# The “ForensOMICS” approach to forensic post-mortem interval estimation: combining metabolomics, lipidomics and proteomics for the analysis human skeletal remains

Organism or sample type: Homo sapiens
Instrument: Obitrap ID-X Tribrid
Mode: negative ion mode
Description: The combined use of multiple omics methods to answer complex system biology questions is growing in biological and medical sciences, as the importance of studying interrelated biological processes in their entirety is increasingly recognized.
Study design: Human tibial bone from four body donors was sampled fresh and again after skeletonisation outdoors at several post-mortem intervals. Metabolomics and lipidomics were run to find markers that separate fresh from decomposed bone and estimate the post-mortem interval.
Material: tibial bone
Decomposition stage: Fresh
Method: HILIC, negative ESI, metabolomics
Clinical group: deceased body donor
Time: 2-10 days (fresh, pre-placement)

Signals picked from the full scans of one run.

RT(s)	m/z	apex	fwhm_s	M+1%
761	753.545	7.9e4	14	-
761	708.823	5.6e4	16	-
761	638.824	3.7e4	16	-
761	1078.837	3.5e4	16	-
761	496.831	3.5e4	17	-
761	874.611	3.5e4	17	-
761	532.864	3.3e4	19	-
761	700.793	3.3e4	16	-
761	832.563	3.1e4	12	-
762	582.878	1.4e5	19	-
762	368.888	1.2e5	21	-
762	795.591	1.0e5	15	-
762	439.281	9.0e4	15	31
762	483.326	8.9e4	10	-
762	508.347	7.7e4	16	41
762	825.584	4.6e4	9	84
762	409.289	4.4e4	10	40
762	434.860	4.3e4	18	-
762	698.794	3.6e4	16	-
762	1049.796	3.5e4	6	-
762	930.845	3.4e4	10	74
762	991.636	3.3e4	9	92
762	896.652	3.1e4	15	-
763	559.344	1.6e5	19	-
763	870.631	1.4e5	10	-
763	977.757	1.3e5	7	64
763	912.678	7.0e4	9	41
763	494.833	4.8e4	17	-
763	916.669	3.6e4	9	-
763	578.866	9.3e4	17	-
763	394.261	8.0e4	16	27
763	411.268	5.9e4	16	28
763	987.692	5.3e4	10	79
763	636.823	5.1e4	16	-
763	1091.843	5.0e4	6	83
763	502.848	4.3e4	17	-
763	562.820	4.1e4	18	-
763	714.840	4.0e4	17	-
763	570.836	3.7e4	17	-
763	997.683	3.5e4	17	-
